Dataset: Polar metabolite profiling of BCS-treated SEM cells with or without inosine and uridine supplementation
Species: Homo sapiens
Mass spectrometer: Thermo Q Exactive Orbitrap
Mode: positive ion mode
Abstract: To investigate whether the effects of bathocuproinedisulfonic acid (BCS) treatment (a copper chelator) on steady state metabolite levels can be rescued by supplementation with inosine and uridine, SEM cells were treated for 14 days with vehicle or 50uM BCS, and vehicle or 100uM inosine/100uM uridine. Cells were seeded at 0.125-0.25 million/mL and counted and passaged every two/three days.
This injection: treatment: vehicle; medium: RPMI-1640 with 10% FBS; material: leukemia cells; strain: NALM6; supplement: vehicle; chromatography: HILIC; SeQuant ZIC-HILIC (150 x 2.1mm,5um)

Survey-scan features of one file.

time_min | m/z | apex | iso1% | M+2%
2.07 | 868.509 | 2.2e6 | 52 | -
2.07 | 724.526 | 2.1e6 | 52 | -
2.07 | 542.671 | 2.0e6 | - | -
2.07 | 912.536 | 1.2e6 | 50 | -
2.07 | 401.262 | 1.2e6 | - | -
2.07 | 468.959 | 1.2e6 | 62 | -
2.07 | 509.312 | 1.1e6 | 56 | -
2.07 | 746.526 | 9.7e5 | - | -
2.07 | 543.005 | 9.3e5 | - | -
2.09 | 393.285 | 1.3e7 | 25 | 3
2.09 | 672.408 | 1.1e7 | 28 | -
2.09 | 694.420 | 1.0e7 | 67 | -
2.09 | 716.434 | 7.2e6 | 73 | -
2.09 | 738.447 | 6.8e6 | 65 | -
2.09 | 376.259 | 6.1e6 | 24 | -
2.09 | 780.457 | 5.7e6 | 39 | -
2.09 | 434.312 | 2.6e6 | 25 | -
2.09 | 527.661 | 2.6e6 | - | -
2.09 | 826.497 | 2.1e6 | 59 | -
2.09 | 524.371 | 2.0e6 | - | -
2.09 | 740.463 | 2.0e6 | - | -
2.09 | 312.325 | 1.5e6 | - | -
2.09 | 658.473 | 8.7e5 | - | -
2.11 | 124.087 | 9.5e6 | - | -
2.11 | 736.431 | 7.8e6 | - | -
2.11 | 399.248 | 6.4e6 | 30 | -
2.11 | 652.411 | 4.0e6 | - | -
2.11 | 824.484 | 3.6e6 | 47 | -
2.11 | 804.988 | 1.5e6 | - | -
2.11 | 784.489 | 1.1e6 | - | -
2.13 | 692.405 | 1.1e7 | 33 | -
2.13 | 628.381 | 1.0e7 | 65 | -
2.13 | 562.844 | 3.1e6 | 38 | -
2.13 | 696.436 | 2.9e6 | - | -
2.13 | 465.285 | 2.8e6 | 44 | -
2.13 | 557.011 | 1.9e6 | - | -
2.13 | 471.072 | 1.8e6 | - | -
2.13 | 783.475 | 1.2e6 | - | -
2.13 | 384.295 | 1.0e6 | - | -
2.13 | 423.275 | 9.5e5 | - | -
2.13 | 528.330 | 9.3e5 | - | -
2.13 | 355.721 | 9.1e5 | - | -
2.13 | 557.680 | 8.6e5 | - | -
2.15 | 584.356 | 7.4e6 | 55 | -
2.15 | 672.910 | 7.1e6 | 42 | -
2.15 | 540.832 | 2.2e6 | - | -
2.15 | 527.996 | 2.1e6 | - | -
2.15 | 542.337 | 1.9e6 | - | -
2.17 | 226.180 | 2.9e7 | 14 | -
2.17 | 244.190 | 1.5e7 | 15 | -
2.17 | 606.370 | 8.5e6 | 59 | -
2.17 | 335.105 | 5.4e6 | 18 | -
2.17 | 160.043 | 4.4e6 | - | -
2.17 | 443.272 | 3.9e6 | 46 | -
2.17 | 483.635 | 1.9e6 | 95 | -
2.17 | 496.339 | 1.9e6 | - | -
2.17 | 198.185 | 1.6e6 | - | -
2.17 | 496.304 | 1.6e6 | 61 | -
2.17 | 327.008 | 1.4e6 | - | -
2.17 | 379.248 | 1.3e6 | 34 | -
2.17 | 346.706 | 1.3e6 | - | -
2.17 | 208.170 | 1.3e6 | - | -
2.17 | 651.899 | 1.1e6 | - | -
2.19 | 421.259 | 4.7e6 | 39 | -
2.19 | 737.435 | 3.0e6 | - | -
2.19 | 176.071 | 2.0e6 | - | -
2.19 | 487.299 | 2.0e6 | 48 | -
2.19 | 180.175 | 1.2e6 | - | -
2.19 | 513.654 | 1.2e6 | - | -
2.19 | 368.719 | 1.1e6 | - | -
2.19 | 302.243 | 8.9e5 | - | -
2.21 | 608.385 | 5.3e6 | 27 | -
2.21 | 518.318 | 2.8e6 | 49 | -
2.21 | 355.219 | 2.3e6 | - | -
2.21 | 357.235 | 1.2e6 | - | -
2.21 | 329.005 | 1.2e6 | - | -
2.21 | 474.292 | 9.8e5 | 69 | -
2.23 | 604.354 | 1.2e7 | 28 | -
2.23 | 648.379 | 1.2e7 | 34 | -
2.23 | 212.164 | 8.0e6 | 13 | -
2.23 | 562.343 | 5.9e6 | - | -
2.23 | 377.233 | 4.3e6 | 36 | -
2.23 | 230.175 | 3.7e6 | 14 | -
2.23 | 540.330 | 3.7e6 | 19 | -
2.23 | 607.373 | 2.0e6 | - | -
2.23 | 309.227 | 1.5e6 | - | -
2.23 | 163.075 | 1.2e6 | - | -
2.25 | 560.327 | 1.2e7 | 27 | -
2.25 | 520.333 | 6.6e6 | 23 | -
2.25 | 564.358 | 6.4e6 | 24 | -
2.25 | 85.076 | 9.8e5 | - | -
2.27 | 516.302 | 9.7e6 | 24 | -
2.27 | 476.306 | 6.1e6 | 21 | -
2.27 | 432.280 | 4.6e6 | 22 | -
2.27 | 149.060 | 2.9e6 | - | -
2.27 | 216.196 | 1.2e6 | - | -
2.27 | 214.180 | 1.1e6 | - | -
2.27 | 295.211 | 1.1e6 | - | -
2.27 | 343.295 | 9.0e5 | - | -
2.28 | 241.170 | 6.5e6 | 27 | -
2.28 | 472.275 | 5.8e6 | 21 | -
2.28 | 198.149 | 4.6e6 | 12 | -
2.28 | 388.253 | 3.3e6 | 19 | -
2.28 | 251.185 | 1.9e6 | - | -
2.28 | 216.159 | 1.7e6 | - | -
2.28 | 240.162 | 1.6e6 | - | -
2.28 | 163.133 | 1.0e6 | - | -
2.30 | 428.248 | 2.4e6 | 24 | -
2.30 | 344.227 | 2.2e6 | - | -
2.30 | 260.185 | 1.0e6 | - | -
2.30 | 258.170 | 9.5e5 | - | -
2.32 | 283.175 | 1.4e6 | - | -
2.36 | 300.201 | 2.3e6 | - | -
2.38 | 184.133 | 1.3e6 | - | -
2.38 | 193.143 | 1.0e6 | - | -
2.42 | 256.175 | 2.1e6 | - | -
2.44 | 239.149 | 8.6e6 | 12 | -
2.46 | 87.399 | 1.1e6 | - | -
2.46 | 84.620 | 9.5e5 | - | -
2.48 | 81.394 | 1.0e6 | - | -
2.50 | 192.159 | 9.3e5 | - | -
2.51 | 85.076 | 8.6e5 | - | -
2.53 | 195.123 | 8.7e6 | 10 | -
2.59 | 114.091 | 2.9e6 | - | -
2.61 | 192.069 | 9.9e5 | - | -
2.65 | 170.118 | 3.3e6 | 11 | -
2.65 | 188.128 | 1.2e6 | - | -
2.65 | 142.123 | 1.1e6 | - | -
2.69 | 151.096 | 4.7e6 | 7 | -
2.69 | 168.123 | 1.0e6 | - | -
2.73 | 298.096 | 5.9e6 | 12 | 4
2.82 | 246.170 | 1.3e6 | 16 | -
2.88 | 477.950 | 4.3e6 | 18 | 19
2.92 | 878.876 | 1.1e6 | 50 | 33
2.94 | 873.920 | 1.2e6 | 45 | -
2.96 | 466.907 | 2.7e6 | 17 | 19
2.98 | 450.933 | 1.0e7 | 15 | 15
2.98 | 123.055 | 3.0e6 | 7 | -
3.01 | 165.048 | 1.4e6 | - | -
3.03 | 232.154 | 3.6e6 | 15 | -
3.09 | 410.940 | 2.0e6 | - | -
3.11 | 445.977 | 1.4e8 | 17 | 13
3.11 | 353.116 | 1.3e6 | - | -
3.11 | 649.464 | 9.7e5 | - | -
3.17 | 220.118 | 1.4e7 | - | -
3.17 | 185.092 | 1.6e6 | 10 | -
3.19 | 445.952 | 1.0e6 | - | -
3.28 | 647.458 | 7.9e6 | 46 | -
3.28 | 221.121 | 1.5e6 | - | -
3.30 | 170.081 | 3.5e6 | 8 | -
3.40 | 130.159 | 2.8e6 | - | -
3.49 | 124.087 | 6.6e6 | 5 | -
3.49 | 481.048 | 1.0e6 | - | -
3.53 | 129.104 | 1.2e6 | - | -
3.63 | 180.087 | 3.8e6 | 7 | -
3.63 | 130.159 | 3.0e6 | - | -
3.63 | 118.086 | 2.0e6 | - | -
3.63 | 136.062 | 1.9e6 | - | -
3.63 | 255.043 | 1.8e6 | - | -
3.68 | 124.087 | 3.9e6 | - | -
3.70 | 120.081 | 4.0e6 | - | -
3.76 | 114.066 | 1.6e6 | - | -
3.78 | 130.159 | 2.9e6 | - | -
3.80 | 136.062 | 7.4e6 | 7 | -
3.86 | 120.081 | 5.7e6 | - | -
3.86 | 117.085 | 3.1e6 | - | -
3.86 | 172.106 | 1.7e6 | - | -
3.86 | 89.997 | 1.0e6 | - | -
3.88 | 166.086 | 1.0e7 | 11 | -
3.88 | 175.110 | 1.7e6 | - | -
3.88 | 128.101 | 1.0e6 | - | -
3.89 | 176.113 | 1.9e7 | - | -
3.89 | 129.105 | 1.1e7 | - | -
3.89 | 114.066 | 3.4e6 | 6 | -
3.91 | 289.055 | 3.8e6 | 12 | -
3.91 | 124.087 | 2.1e6 | - | -
3.91 | 126.101 | 9.6e5 | - | -
4.03 | 124.087 | 1.3e6 | - | -
4.07 | 139.119 | 2.6e6 | - | -
4.07 | 86.096 | 1.1e6 | - | -
4.22 | 89.997 | 1.1e6 | - | -
4.24 | 139.119 | 8.5e6 | - | -
4.24 | 92.110 | 1.5e6 | - | -
4.28 | 124.087 | 2.2e6 | - | -
4.30 | 132.102 | 1.6e7 | - | -
4.30 | 222.097 | 2.4e6 | - | -
4.36 | 130.159 | 4.4e6 | - | -
4.36 | 417.004 | 3.0e6 | - | -
4.36 | 413.983 | 2.5e6 | 10 | -
4.37 | 124.087 | 9.9e6 | 6 | -
4.37 | 120.065 | 2.0e6 | - | -
4.37 | 255.043 | 1.1e6 | - | -
4.45 | 129.105 | 2.0e6 | - | -
4.51 | 414.005 | 2.2e8 | 18 | 8
4.51 | 809.977 | 2.2e7 | 35 | -
4.51 | 378.968 | 2.6e6 | 17 | -
4.51 | 89.997 | 1.0e6 | - | -
4.53 | 812.977 | 1.7e6 | 33 | -
4.53 | 202.071 | 1.3e6 | - | -
4.59 | 132.102 | 1.9e7 | - | -
4.59 | 139.119 | 1.2e7 | - | -
4.59 | 86.096 | 5.9e6 | - | -
4.62 | 811.975 | 5.4e6 | - | -
4.62 | 187.180 | 3.1e6 | 11 | -
4.68 | 86.096 | 1.2e7 | - | -
4.72 | 129.105 | 1.3e6 | - | -
4.74 | 118.086 | 6.1e7 | 5 | -
4.74 | 132.102 | 3.7e7 | 0 | 1
4.74 | 139.119 | 2.2e7 | - | -
4.74 | 86.096 | 1.2e7 | 5 | -
4.74 | 92.110 | 5.1e6 | - | -
4.74 | 133.105 | 2.8e6 | 4 | -
4.74 | 138.116 | 1.0e6 | - | -
4.76 | 127.061 | 1.2e6 | - | -
4.78 | 263.076 | 3.1e6 | 12 | -
4.78 | 245.065 | 1.3e6 | 13 | -
4.80 | 156.072 | 8.6e6 | - | -
4.82 | 133.032 | 1.9e6 | - | -
4.91 | 124.087 | 7.6e6 | 8 | -
4.91 | 127.061 | 2.2e6 | - | -
4.97 | 150.058 | 1.2e7 | 6 | 5
4.97 | 133.032 | 4.8e6 | 6 | -
4.99 | 156.072 | 2.6e7 | - | -
4.99 | 138.049 | 9.3e6 | - | -
4.99 | 109.063 | 1.4e6 | - | -
4.99 | 155.069 | 1.2e6 | - | -
5.03 | 158.068 | 1.1e6 | - | -
5.05 | 188.071 | 4.0e6 | 13 | -
5.05 | 205.097 | 3.2e6 | 12 | -
5.05 | 199.108 | 1.3e6 | - | -
5.07 | 216.134 | 1.3e6 | - | -
5.14 | 129.105 | 1.4e6 | - | -
5.18 | 86.096 | 2.2e6 | - | -
5.41 | 130.159 | 1.2e7 | 9 | -
5.45 | 132.102 | 5.2e6 | - | -
5.45 | 120.065 | 2.4e6 | - | -
5.51 | 160.133 | 4.3e6 | - | -
5.51 | 102.055 | 3.2e6 | 4 | -
5.59 | 160.133 | 5.0e6 | 9 | -
5.61 | 192.050 | 8.6e6 | 6 | 1
5.61 | 174.040 | 1.3e6 | 6 | -
5.68 | 77.091 | 2.1e6 | - | -
5.68 | 222.097 | 1.8e6 | - | -
5.68 | 72.081 | 1.0e6 | - | -
5.70 | 124.100 | 6.2e6 | - | -
5.72 | 178.123 | 3.1e6 | 12 | -
5.80 | 116.066 | 1.3e6 | - | -
5.84 | 117.074 | 1.1e7 | - | -
5.86 | 240.109 | 1.0e6 | 9 | -
5.87 | 102.128 | 1.9e6 | 6 | -
5.87 | 116.104 | 9.4e5 | - | -
5.87 | 116.076 | 8.9e5 | - | -
5.89 | 166.072 | 8.8e5 | - | -
5.91 | 116.071 | 2.1e8 | 6 | -
5.91 | 122.084 | 1.5e7 | - | -
5.93 | 70.065 | 6.0e6 | - | -
5.95 | 158.154 | 2.5e6 | 11 | -
5.97 | 116.074 | 1.4e6 | - | -
5.99 | 450.933 | 9.2e5 | - | -
6.05 | 165.051 | 1.2e6 | 13 | 15
6.07 | 418.961 | 1.1e7 | 15 | 8
6.07 | 814.932 | 5.9e6 | 37 | 24
6.07 | 434.935 | 2.0e6 | 16 | 15
6.09 | 88.112 | 1.3e6 | - | -
6.14 | 130.123 | 3.2e6 | 8 | -
6.14 | 176.128 | 1.0e6 | 10 | -
6.14 | 146.117 | 9.6e5 | 10 | -
6.18 | 136.076 | 1.9e6 | - | -
6.22 | 145.099 | 3.0e6 | - | -
6.24 | 130.050 | 1.3e6 | - | -
6.24 | 461.358 | 1.3e6 | 33 | -
6.26 | 319.063 | 9.3e5 | - | -
6.28 | 139.050 | 1.2e6 | - | -
6.28 | 170.092 | 1.1e6 | - | -
6.28 | 282.083 | 1.1e6 | - | -
6.28 | 321.129 | 1.0e6 | - | -
6.30 | 442.099 | 1.3e6 | 17 | -
6.32 | 263.076 | 9.8e7 | 12 | 2
6.32 | 245.065 | 3.2e7 | 11 | 1
6.32 | 378.139 | 1.2e7 | 18 | 3
6.32 | 285.058 | 5.3e6 | 13 | -
6.32 | 115.039 | 5.0e6 | 5 | -
6.32 | 261.060 | 2.2e6 | 12 | 30
6.32 | 128.071 | 2.0e6 | - | -
6.32 | 279.071 | 1.6e6 | 15 | -
6.32 | 188.101 | 1.5e6 | - | -
6.32 | 197.044 | 1.4e6 | - | -
6.32 | 322.076 | 9.7e5 | 17 | -
6.32 | 289.072 | 8.8e5 | - | -
6.34 | 192.108 | 2.2e7 | - | -
6.34 | 182.081 | 1.6e7 | 9 | -
6.34 | 174.085 | 4.9e6 | - | -
6.34 | 145.100 | 4.4e6 | - | -
6.34 | 136.076 | 4.3e6 | 9 | -
6.34 | 165.055 | 4.1e6 | 10 | -
6.34 | 454.177 | 3.1e6 | 16 | -
6.34 | 444.149 | 2.6e6 | 19 | 5
6.34 | 191.105 | 1.7e6 | - | -
6.34 | 130.068 | 1.6e6 | - | -
6.34 | 227.055 | 1.4e6 | 10 | -
6.34 | 123.044 | 1.3e6 | 8 | -
6.34 | 127.076 | 1.1e6 | - | -
6.36 | 162.112 | 6.0e6 | 8 | -
6.36 | 208.045 | 4.1e6 | 6 | -
6.37 | 190.035 | 6.0e6 | 7 | -
6.37 | 225.072 | 6.0e6 | 8 | 2
6.37 | 144.029 | 1.6e6 | - | -
6.37 | 399.146 | 9.7e5 | - | -
6.45 | 230.027 | 5.6e6 | - | -
6.47 | 307.065 | 3.0e6 | 11 | -
6.49 | 173.092 | 1.2e6 | 7 | -
6.57 | 175.108 | 2.2e6 | - | -
6.74 | 166.053 | 2.2e6 | 7 | 6
6.76 | 172.067 | 1.2e6 | - | -
6.82 | 269.039 | 1.9e6 | 7 | -
6.82 | 74.096 | 1.7e6 | - | -
6.84 | 203.066 | 1.6e6 | - | -
6.84 | 252.107 | 1.3e6 | 9 | -
6.86 | 247.057 | 6.2e6 | 6 | -
6.86 | 104.071 | 1.8e6 | - | -
6.88 | 222.097 | 2.0e6 | 9 | -
6.88 | 289.054 | 9.7e5 | - | -
6.90 | 323.012 | 7.4e6 | 8 | 9
6.90 | 319.005 | 1.7e6 | 12 | 11
6.92 | 298.093 | 1.4e6 | - | -
6.92 | 303.049 | 9.9e5 | 12 | -
6.93 | 192.050 | 6.8e6 | 7 | -
6.93 | 326.088 | 1.2e6 | 12 | -
6.95 | 118.086 | 8.7e6 | - | -
6.95 | 148.060 | 2.3e6 | - | -
6.95 | 354.083 | 1.6e6 | - | -
6.95 | 171.113 | 1.3e6 | 9 | -
6.95 | 262.092 | 1.2e6 | - | -
6.95 | 166.071 | 1.2e6 | - | -
6.95 | 250.092 | 1.1e6 | 9 | -
6.95 | 233.077 | 1.1e6 | - | -
6.99 | 122.081 | 6.2e6 | - | -
7.09 | 247.140 | 1.1e6 | 12 | -
7.11 | 205.068 | 1.5e6 | 8 | -
7.13 | 132.066 | 2.9e6 | - | -
7.15 | 214.032 | 1.4e6 | - | -
7.17 | 232.043 | 2.3e6 | 9 | -
7.24 | 130.159 | 2.7e6 | - | -
7.24 | 144.982 | 1.4e6 | - | -
7.28 | 125.000 | 9.8e5 | - | -
7.30 | 296.131 | 9.4e5 | 27 | -
7.32 | 133.074 | 1.1e6 | - | -
7.34 | 120.065 | 5.0e6 | - | -
7.38 | 104.107 | 9.3e6 | - | -
7.38 | 133.069 | 6.5e6 | - | -
7.40 | 441.162 | 1.9e7 | 20 | 3
7.40 | 130.159 | 3.4e6 | 9 | -
7.40 | 132.060 | 9.9e5 | - | -
7.42 | 116.071 | 1.1e7 | - | -
7.42 | 280.092 | 3.0e6 | - | -
7.44 | 90.055 | 4.0e6 | - | -
7.46 | 133.074 | 3.4e6 | - | -
7.46 | 122.096 | 1.8e6 | - | -
7.47 | 120.065 | 1.1e7 | - | -
7.49 | 412.117 | 6.3e6 | 15 | -
7.49 | 258.124 | 3.5e6 | - | -
7.49 | 132.080 | 2.6e6 | - | -
7.51 | 86.060 | 6.4e6 | - | -
7.51 | 258.000 | 1.7e6 | - | -
7.51 | 132.118 | 1.7e6 | - | -
7.51 | 411.120 | 1.6e6 | - | -
7.51 | 98.984 | 1.1e6 | - | -
7.53 | 132.071 | 2.0e6 | - | -
7.53 | 666.131 | 1.5e6 | 23 | -
7.53 | 132.027 | 8.7e5 | - | -
7.55 | 133.074 | 4.7e6 | 8 | -
7.55 | 259.107 | 2.2e6 | - | -
7.55 | 284.106 | 1.9e6 | - | -
7.57 | 258.110 | 6.4e8 | 9 | 1
7.57 | 132.066 | 2.5e8 | 6 | 1
7.57 | 120.065 | 1.7e7 | 5 | -
7.57 | 125.000 | 3.4e6 | - | -
7.57 | 362.083 | 3.4e6 | 13 | -
7.57 | 442.128 | 1.5e6 | - | -
7.57 | 233.077 | 1.3e6 | - | -
7.59 | 132.076 | 4.6e8 | 0 | 1
7.59 | 104.107 | 9.3e6 | - | -
7.59 | 711.068 | 6.9e6 | 8 | 109
7.59 | 184.073 | 2.7e6 | - | -
7.59 | 448.050 | 1.9e6 | - | -
7.59 | 497.059 | 1.8e6 | - | -
7.59 | 719.056 | 1.7e6 | - | -
7.59 | 410.073 | 1.6e6 | - | -
7.59 | 114.066 | 1.5e6 | - | -
7.59 | 177.044 | 1.4e6 | - | -
7.59 | 442.059 | 1.0e6 | - | -
7.59 | 86.096 | 9.7e5 | - | -
7.59 | 503.051 | 9.2e5 | - | -
7.61 | 90.055 | 3.6e7 | - | -
7.61 | 133.080 | 2.2e7 | 2 | -
7.61 | 192.050 | 6.7e6 | 9 | -
7.61 | 102.055 | 4.0e6 | - | -
7.61 | 340.046 | 3.4e6 | - | -
7.61 | 499.056 | 2.4e6 | - | -
7.61 | 114.055 | 1.9e6 | - | -
